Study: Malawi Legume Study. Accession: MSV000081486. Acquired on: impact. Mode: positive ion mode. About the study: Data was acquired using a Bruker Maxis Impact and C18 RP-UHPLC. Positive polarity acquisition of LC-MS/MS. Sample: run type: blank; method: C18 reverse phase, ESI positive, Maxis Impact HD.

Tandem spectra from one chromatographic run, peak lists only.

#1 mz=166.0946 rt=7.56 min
80.9463  4; 81.0459  7; 84.9587  5; 107.0612  7; 123.0932  5;
124.0891  100; 125.0834  24; 139.0871  8; 143.9991  4; 150.0757  8

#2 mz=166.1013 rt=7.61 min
82.0238  8; 97.0608  6; 124.0878  85; 125.0878  12; 126.0606  5;
138.0949  4; 148.0885  12; 149.0812  6; 150.0611  5; 166.0983  100

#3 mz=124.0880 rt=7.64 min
78.9387  1; 83.0613  5; 84.0581  1; 107.0598  1; 124.0884  100

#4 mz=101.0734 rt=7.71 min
83.0875  7; 101.0723  100

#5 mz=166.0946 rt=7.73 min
83.0610  8; 84.0466  4; 121.0684  5; 124.0891  56; 125.0669  4;
125.0940  13; 144.0029  3; 148.0880  3; 150.0599  4; 151.0086  3;
164.1172  3; 166.0984  100

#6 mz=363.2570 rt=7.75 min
90.9776  50; 105.0285  17; 149.0283  76; 158.9456  27; 158.9683  64;
168.0352  22; 170.0905  19; 184.9850  22; 204.0482  16; 226.9509  100;
264.2604  20; 347.1027  18; 361.1330  29

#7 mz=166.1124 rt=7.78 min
80.9409  3; 81.0428  2; 84.0469  4; 85.9457  5; 109.0008  2;
124.0879  100; 125.0829  2; 139.0935  4; 148.0891  3; 149.0712  7;
164.0817  2

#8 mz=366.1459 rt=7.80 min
90.9778  9; 99.0471  8; 121.0489  12; 169.0321  9; 207.0471  8;
247.9502  7; 307.1230  6; 325.1786  13; 364.1739  13; 366.1445  100

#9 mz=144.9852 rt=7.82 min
85.0410  14; 100.1156  11; 102.0760  5; 104.0461  24; 121.9680  100;
123.9669  13; 131.9643  19

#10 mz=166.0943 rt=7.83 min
83.0546  4; 97.0667  4; 122.0879  4; 124.0880  100; 125.0722  20;
125.0898  18; 126.0404  3; 126.1132  4; 137.0743  5; 139.0915  5;
147.0919  3; 148.0889  3; 148.8329  3; 149.0727  3

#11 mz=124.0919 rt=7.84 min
82.0649  1; 83.0602  1; 84.0436  1; 96.0480  1; 124.0887  100

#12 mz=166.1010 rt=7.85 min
83.0650  6; 84.0506  3; 107.0120  2; 123.0840  3; 124.0878  83;
125.0742  7; 125.0927  7; 125.9894  2; 142.9670  3; 148.0888  6;
161.9627  2; 166.1013  100

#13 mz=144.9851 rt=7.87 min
85.0399  5; 104.0244  5; 104.0445  21; 118.9797  5; 121.9672  100;
122.9734  5; 131.9581  13

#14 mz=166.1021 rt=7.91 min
82.9450  2; 84.0372  3; 124.0873  67; 125.0720  8; 125.0903  16;
148.0904  6; 148.9639  2; 149.0712  5; 151.9988  2; 166.0992  100

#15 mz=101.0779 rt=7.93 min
83.0869  35; 98.0096  100

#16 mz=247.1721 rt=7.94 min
95.0495  5; 124.0639  11; 124.0882  100; 125.0909  15; 126.0945  5;
148.0891  9; 149.0956  4; 207.1458  5; 221.1539  6

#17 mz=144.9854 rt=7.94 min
85.0405  5; 86.0608  6; 104.0473  5; 121.9662  100; 123.9575  5;
131.9613  15; 144.9837  31

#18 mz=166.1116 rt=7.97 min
84.0439  4; 124.0570  6; 124.0884  100; 125.0710  18; 148.0782  4;
150.0721  5; 150.1063  3; 151.0142  3

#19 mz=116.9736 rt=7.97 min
74.9397  100; 116.9739  52

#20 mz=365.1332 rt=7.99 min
90.9758  100; 92.0526  65; 99.0572  88; 122.9794  62; 132.9923  65;
148.1488  55; 170.0298  78; 184.8884  45; 226.9445  47; 242.8434  40;
244.0962  55; 259.1762  75; 301.1661  65; 345.0914  53

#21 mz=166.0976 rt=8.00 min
84.0445  2; 107.0583  4; 109.0761  3; 110.0603  2; 123.0919  3;
124.0457  3; 124.0884  100; 125.0878  10; 133.9740  3; 148.0883  2;
150.0702  6; 151.0160  3; 166.0999  100

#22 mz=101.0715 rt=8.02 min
89.0033  5; 101.0724  100

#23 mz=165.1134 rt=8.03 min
83.0638  7; 108.0836  5; 122.0981  9; 123.0805  8; 124.0883  100;
125.0702  6; 126.0788  8; 137.0442  9; 147.0912  14; 148.0873  34;
149.0917  9; 150.0760  6; 154.0497  7; 165.1161  77

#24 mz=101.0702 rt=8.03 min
83.0685  10; 101.0716  100

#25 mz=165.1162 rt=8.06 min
81.0415  12; 83.0621  5; 84.0489  5; 107.0626  6; 108.0468  4;
110.0858  4; 124.0878  100; 125.0734  6; 142.9716  9; 147.0558  4;
148.0877  9; 149.0865  5; 165.1153  38

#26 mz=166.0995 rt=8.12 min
81.0422  2; 83.0603  2; 98.0423  2; 107.0527  2; 121.1036  2;
124.0883  69; 125.0778  6; 126.0440  2; 126.0722  3; 148.0945  2;
149.0386  2; 149.0873  4; 166.1006  100

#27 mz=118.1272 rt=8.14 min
76.9321  98; 100.1118  44; 118.1233  100

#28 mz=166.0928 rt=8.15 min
80.9479  4; 83.0559  3; 84.0471  8; 85.0384  3; 107.0617  9;
108.0506  4; 124.0487  3; 124.0886  100; 125.0849  6; 138.1027  3;
148.0819  7; 149.0807  4; 150.0690  4; 151.0125  2

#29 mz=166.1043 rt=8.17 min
83.0606  5; 124.0891  100; 125.0881  16; 139.0640  2; 148.0882  12;
149.0868  6; 150.0778  3

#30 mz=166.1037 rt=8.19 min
81.0408  1; 83.0624  1; 106.0907  3; 107.0114  2; 124.0602  2;
124.0889  61; 125.0755  5; 125.1014  3; 126.0967  3; 148.0878  2;
149.0732  2; 150.0603  2; 151.0889  2; 166.1000  100

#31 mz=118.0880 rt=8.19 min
76.9346  12; 92.9484  6; 118.0878  100

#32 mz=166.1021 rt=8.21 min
83.0615  6; 84.0485  3; 107.0614  5; 123.0938  3; 124.0878  100;
125.0808  23; 127.0506  7; 148.0824  12; 148.1019  4; 149.0802  14;
151.0121  10; 166.1019  86

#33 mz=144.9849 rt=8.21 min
87.0184  3; 104.0498  5; 121.9683  100; 122.9710  2; 123.9482  2;
123.9681  3; 127.0365  2; 131.9669  11; 144.9832  19

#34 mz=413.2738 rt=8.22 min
95.0859  7; 128.9482  6; 152.0485  7; 184.9910  8; 190.0258  8;
209.9023  9; 216.9243  8; 222.1309  7; 236.9071  9; 301.1560  7;
339.1290  9; 346.7917  8; 355.2501  8; 413.2702  100

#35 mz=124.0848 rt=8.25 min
83.0610  1; 84.0519  1; 101.0235  1; 102.9568  1; 107.0633  2;
115.9607  1; 116.9769  1; 124.0887  100

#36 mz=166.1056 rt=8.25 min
76.1015  3; 83.0648  5; 107.0609  6; 121.0734  3; 122.0701  4;
123.9311  3; 124.0891  100; 125.0895  15; 126.0780  2; 127.1610  3;
134.0998  3; 135.0936  4; 148.0855  6; 151.0160  3

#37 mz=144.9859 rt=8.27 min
85.0400  7; 104.0458  3; 116.9703  2; 121.9464  5; 121.9675  100;
123.9607  9; 131.9634  19; 144.9836  27

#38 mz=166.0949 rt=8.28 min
83.0617  7; 107.0617  6; 108.0617  3; 109.0766  4; 124.0892  100;
125.0753  13; 125.0936  8; 126.1519  3; 142.9702  3; 148.0889  11;
148.1136  4

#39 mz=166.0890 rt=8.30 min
83.0642  7; 97.0767  4; 106.0693  4; 123.0959  4; 124.0874  100;
125.0771  7; 126.0822  4; 148.0891  10; 150.0689  5

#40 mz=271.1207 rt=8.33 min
80.9499  33; 124.0889  31; 149.0706  23; 149.1342  27; 169.0905  24;
199.0976  18; 205.0223  17; 209.0080  18; 230.1411  100; 231.1348  36;
241.1404  19; 254.1254  36; 271.1190  65

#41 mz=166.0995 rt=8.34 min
107.0573  3; 122.0460  3; 124.0649  4; 124.0895  94; 125.0816  16;
148.0930  13; 149.0836  2; 150.0657  3; 150.9988  3; 151.0137  2;
166.0999  100

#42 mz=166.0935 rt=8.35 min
107.0562  3; 123.0942  5; 124.0591  5; 124.0882  100; 125.0863  8;
126.0737  5; 137.0947  3; 148.0906  9; 149.0785  3; 149.1062  3;
161.0361  3

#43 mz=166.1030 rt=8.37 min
83.0600  3; 84.0474  1; 107.0611  6; 119.0374  2; 124.0593  2;
124.0895  48; 125.0755  13; 125.0961  5; 148.0923  4; 149.0676  3;
150.0801  3; 166.1007  100

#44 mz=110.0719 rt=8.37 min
93.0494  9; 97.0132  60; 100.0134  10; 100.9378  8; 103.0375  8;
106.0169  8; 110.0734  100

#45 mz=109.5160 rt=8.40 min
93.0484  43; 97.0090  62; 98.0153  34; 106.0143  100

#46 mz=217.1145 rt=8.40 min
80.9497  100; 90.9807  39; 134.0593  52; 135.9231  50; 149.0739  52;
158.9658  37; 160.0875  37; 161.0348  37; 173.9906  52; 175.0934  63;
176.0939  39; 187.1251  41; 197.1116  41; 198.1482  33

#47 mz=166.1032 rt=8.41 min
81.0430  4; 85.0411  4; 108.0447  3; 123.0615  3; 124.0886  92;
125.0859  8; 148.0774  4; 148.0992  3; 149.0797  2; 149.0950  2;
150.0632  3; 150.0797  2; 151.0158  7; 166.1000  100

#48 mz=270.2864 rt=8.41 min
134.9980  6; 144.0909  10; 148.0914  8; 149.0667  6; 155.1797  8;
168.0331  5; 184.8590  5; 184.8944  15; 228.0229  6; 230.0805  9;
230.1446  36; 232.1252  9; 252.0735  8; 270.2848  100

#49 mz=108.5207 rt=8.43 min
87.0055  100

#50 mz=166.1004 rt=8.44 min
81.0422  3; 84.0450  3; 86.1003  2; 106.0299  3; 123.0961  2;
124.0890  89; 125.0822  11; 127.0474  3; 147.0862  2; 148.0900  6;
150.0715  3; 151.0146  5; 166.1002  100

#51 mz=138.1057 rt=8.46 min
84.0485  6; 96.0465  6; 110.0594  5; 115.9625  12; 119.9546  3;
121.0900  5; 122.0882  5; 138.1040  100

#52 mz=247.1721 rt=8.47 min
80.9476  2; 107.0609  3; 109.0741  3; 124.0879  100; 124.1108  3;
125.0910  15; 132.9655  3; 148.0885  8; 149.0893  2; 156.0717  3;
162.9985  2; 165.1158  7; 176.9734  2; 206.1365  4

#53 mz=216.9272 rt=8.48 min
80.9484  57; 90.9764  62; 104.0499  46; 161.1124  59; 162.0912  78;
170.0734  78; 171.9507  62; 173.1142  100; 174.0800  43; 192.9875  76;
200.1131  92

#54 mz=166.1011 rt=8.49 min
82.9431  3; 83.0466  3; 84.0445  5; 107.0513  3; 123.0815  3;
124.0449  2; 124.0868  72; 125.0662  11; 125.0821  8; 126.0932  3;
148.0887  8; 148.1172  2; 150.0674  3; 166.0973  100

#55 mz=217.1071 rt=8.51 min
80.9390  4; 120.0686  3; 132.0654  4; 148.0842  3; 160.0844  6;
161.0946  7; 173.1150  6; 175.0898  8; 191.1032  6; 200.1175  5;
215.1255  4; 217.1045  100

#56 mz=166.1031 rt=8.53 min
83.0605  10; 84.0474  14; 85.0764  4; 107.0589  3; 120.0537  3;
124.0392  4; 124.0657  10; 124.0867  100; 125.0838  21; 137.0791  4;
138.1045  5; 148.0867  6; 149.0726  4; 151.0097  3

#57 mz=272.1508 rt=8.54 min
85.0874  9; 135.0042  9; 142.9506  6; 162.9987  7; 167.1136  5;
168.0180  7; 174.1195  7; 189.1297  11; 201.1005  6; 216.1020  12;
219.9798  6; 230.1384  34; 270.2771  64; 272.1495  100

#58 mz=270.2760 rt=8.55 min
123.0395  5; 136.0831  4; 148.0849  7; 189.1122  5; 214.1201  7;
230.1411  15; 231.1428  4; 251.1931  5; 256.1239  4; 270.2774  100

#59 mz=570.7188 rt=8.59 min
186.1288  13; 233.1490  8; 280.1513  8; 295.8973  11; 321.9055  12;
346.7902  10; 357.9706  9; 422.7234  11; 461.3301  10; 473.4072  9;
503.3248  12; 561.3499  11; 568.4144  11; 570.7186  100

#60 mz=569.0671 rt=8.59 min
87.0401  44; 158.9597  71; 164.9209  44; 177.1251  53; 211.1088  44;
215.1357  69; 226.9502  100; 234.1731  66; 247.0508  49; 282.2765  54;
283.2586  44; 365.1415  63; 401.2943  46; 566.2782  53
